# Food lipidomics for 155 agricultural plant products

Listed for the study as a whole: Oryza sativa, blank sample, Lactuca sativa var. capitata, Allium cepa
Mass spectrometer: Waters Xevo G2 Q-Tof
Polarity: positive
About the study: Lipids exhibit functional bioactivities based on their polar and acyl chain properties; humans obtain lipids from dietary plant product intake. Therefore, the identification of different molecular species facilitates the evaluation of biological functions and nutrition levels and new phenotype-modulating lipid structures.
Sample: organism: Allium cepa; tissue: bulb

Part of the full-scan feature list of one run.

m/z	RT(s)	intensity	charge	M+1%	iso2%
1123.967	489	3.7e2	-	-	-
158.155	489	2.9e2	-	-	-
688.497	489	9.1e2	-	-	-
928.813	489	6.7e2	-	-	-
689.513	489	5.1e2	-	-	-
710.484	489	3.9e2	-	-	-
947.827	490	3.9e2	-	-	-
929.802	491	1.0e3	-	-	-
1123.942	491	7.8e2	-	-	-
990.865	491	5.8e2	1	39	-
1140.973	491	4.0e2	-	-	-
880.727	491	4.0e2	-	-	-
872.535	491	3.3e2	-	-	-
139.126	491	3.2e2	-	-	-
917.776	491	2.8e2	-	-	-
1003.862	492	1.1e3	-	-	-
688.485	492	9.8e2	-	-	-
1122.924	492	9.3e2	-	-	-
961.637	492	8.5e2	1	34	-
960.821	492	5.8e2	-	-	-
961.779	492	5.0e2	-	-	-
782.558	492	4.9e2	-	-	-
944.815	492	3.9e2	-	-	-
714.506	492	3.0e2	-	-	-
928.781	492	1.0e3	-	-	-
944.801	492	6.2e2	-	-	-
198.161	492	5.4e2	-	-	-
944.831	492	3.3e2	-	-	-
118.089	494	6.3e2	-	-	-
855.743	494	5.3e2	-	-	-
872.933	494	3.8e2	-	-	-
986.827	494	3.1e2	-	-	-
1028.891	495	6.8e2	-	-	-
986.849	495	5.3e2	1	51	-
969.823	495	4.8e2	-	-	-
171.151	495	3.8e2	-	-	-
710.475	495	3.7e2	-	-	-
972.853	495	3.4e2	-	-	-
919.733	496	8.0e2	-	-	-
954.800	496	5.6e2	1	55	-
836.746	496	4.4e2	-	-	-
1029.881	496	3.3e2	1	57	-
973.837	496	2.9e2	-	-	-
912.809	497	8.6e2	-	-	-
573.491	497	3.2e2	-	-	-
207.163	497	2.9e2	-	-	-
968.834	498	5.2e2	-	-	-
712.493	498	3.5e2	-	-	-
965.836	499	9.7e2	-	-	-
824.760	499	3.5e2	-	-	-
862.754	500	9.3e2	-	-	-
241.204	500	7.1e2	-	-	-
782.570	500	5.0e2	-	-	-
671.468	500	3.8e2	-	-	-
945.733	500	3.0e2	-	-	-
783.563	500	2.9e2	-	-	-
952.820	500	2.9e2	-	-	-
865.722	500	7.7e2	1	51	-
930.786	500	4.7e2	1	50	-
1040.883	500	3.8e2	-	-	-
968.855	500	3.5e2	-	-	-
695.460	500	3.4e2	-	-	-
881.694	500	3.0e2	-	-	-
874.798	500	6.6e2	-	-	-
863.778	500	5.7e2	-	-	-
824.738	500	5.3e2	-	-	-
938.831	500	4.7e2	-	-	-
929.770	501	6.6e2	-	-	-
810.746	501	4.7e2	-	-	-
427.383	501	3.4e2	-	-	-
953.839	501	3.2e2	-	-	-
714.505	501	3.6e2	-	-	-
889.811	502	3.4e2	-	-	-
693.450	502	3.3e2	-	-	-
710.483	502	3.2e2	-	-	-
713.475	502	3.2e2	-	-	-
891.703	502	5.1e2	-	-	-
872.755	502	9.4e2	-	-	-
207.160	502	4.4e2	-	-	-
931.765	502	4.4e2	-	-	-
693.435	502	3.4e2	-	-	-
907.735	502	3.4e2	-	-	-
644.630	502	2.9e2	-	-	-
758.587	503	4.3e2	-	-	-
688.515	503	3.6e2	-	-	-
688.480	503	7.1e2	-	-	-
872.793	503	4.4e2	-	-	-
875.779	503	3.2e2	-	-	-
897.765	503	2.8e2	-	-	-
901.786	503	7.5e2	1	80	-
279.158	503	3.0e2	-	-	-
188.960	504	9.8e2	-	-	-
863.791	504	5.6e2	-	-	-
865.748	504	5.0e2	-	-	-
199.173	504	3.5e2	-	-	-
891.744	504	7.8e2	1	83	-
190.963	504	5.6e2	-	-	-
207.167	504	3.4e2	-	-	-
1002.879	504	3.2e2	-	-	-
710.473	504	3.1e2	-	-	-
1003.880	505	7.1e2	-	-	-
907.716	505	4.2e2	-	-	-
893.762	505	3.9e2	-	-	-
863.769	505	3.6e2	-	-	-
338.351	505	3.6e2	-	-	-
782.567	505	4.5e2	-	-	-
926.813	505	3.6e2	-	-	-
811.777	505	3.2e2	-	-	-
690.507	506	6.8e2	-	-	-
688.492	506	6.3e2	-	-	-
854.703	506	4.0e2	-	-	-
392.290	507	6.4e2	-	-	-
949.777	507	3.3e2	-	-	-
207.163	507	3.0e2	-	-	-
953.825	507	3.0e2	-	-	-
862.783	507	6.6e2	-	-	-
855.735	507	5.6e2	-	-	-
964.883	507	4.8e2	-	-	-
869.697	508	7.0e2	1	56	31
978.882	508	5.3e2	-	-	-
279.162	508	5.1e2	-	-	-
190.960	508	9.2e2	-	-	-
918.815	508	6.2e2	1	79	-
139.050	508	3.7e2	-	-	-
878.797	508	2.9e2	-	-	-
948.786	509	6.8e2	1	66	-
904.797	509	4.9e2	1	41	-
758.556	509	3.5e2	-	-	-
716.513	509	2.9e2	-	-	-
877.807	510	9.6e2	-	-	-
895.716	510	6.8e2	-	-	-
930.835	511	3.6e2	-	-	-
689.485	511	2.9e2	-	-	-
880.756	512	6.7e2	-	-	-
991.869	512	5.3e2	-	-	-
990.869	512	4.6e2	-	-	-
944.825	512	4.5e2	-	-	-
810.762	513	9.2e2	-	-	-
810.725	513	7.9e2	-	-	-
896.740	513	3.9e2	1	55	-
695.461	513	3.0e2	-	-	-
188.956	513	7.0e2	-	-	-
889.814	513	5.2e2	-	-	-
836.795	514	6.7e2	-	-	-
662.595	514	3.7e2	-	-	-
905.771	514	6.7e2	-	-	-
837.758	514	6.6e2	-	-	-
149.928	514	4.0e2	-	-	-
880.738	515	4.2e2	-	-	-
678.611	515	7.3e2	-	-	-
942.866	515	6.0e2	-	-	-
943.844	515	5.3e2	1	59	-
111.091	515	6.0e2	-	-	-
664.600	515	5.3e2	-	-	-
167.033	515	4.9e2	-	-	-
824.775	515	2.9e2	-	-	-
338.343	515	4.4e2	-	-	-
710.465	515	3.9e2	-	-	-
712.501	515	3.7e2	-	-	-
921.733	516	4.5e2	-	-	-
693.443	516	4.3e2	-	-	-
171.150	516	3.4e2	-	-	-
678.624	516	5.1e2	-	-	-
171.128	516	4.2e2	-	-	-
665.607	516	3.3e2	-	-	-
921.716	516	3.1e2	-	-	-
190.957	517	7.5e2	-	-	-
903.834	517	6.7e2	-	-	-
907.777	517	2.8e2	-	-	-
944.813	518	6.1e2	-	-	-
279.154	519	3.3e2	-	-	-
929.824	519	4.8e2	-	-	-
129.103	519	3.8e2	-	-	-
954.833	519	3.0e2	-	-	-
413.278	520	2.8e2	-	-	-
688.491	520	1.0e3	-	-	-
1017.884	520	4.5e2	-	-	-
118.088	520	3.6e2	-	-	-
782.568	520	4.7e2	-	-	-
758.585	520	4.4e2	-	-	-
864.805	520	5.1e2	-	-	-
409.387	520	5.1e2	-	-	-
931.777	520	4.6e2	-	-	-
942.848	521	7.9e2	-	-	-
427.383	521	4.3e2	-	-	-
241.207	521	3.4e2	-	-	-
190.961	521	6.1e2	-	-	-
710.478	521	4.8e2	-	-	-
906.752	521	4.8e2	-	-	-
712.482	521	3.4e2	-	-	-
199.163	521	4.5e2	-	-	-
904.811	521	4.3e2	-	-	-
156.113	521	2.9e2	-	-	-
118.084	521	2.8e2	-	-	-
704.640	522	8.7e2	-	-	-
896.734	522	3.5e2	-	-	-
932.785	522	5.5e2	-	-	-
929.829	522	5.2e2	-	-	-
171.148	522	3.6e2	-	-	-
689.495	522	3.4e2	-	-	-
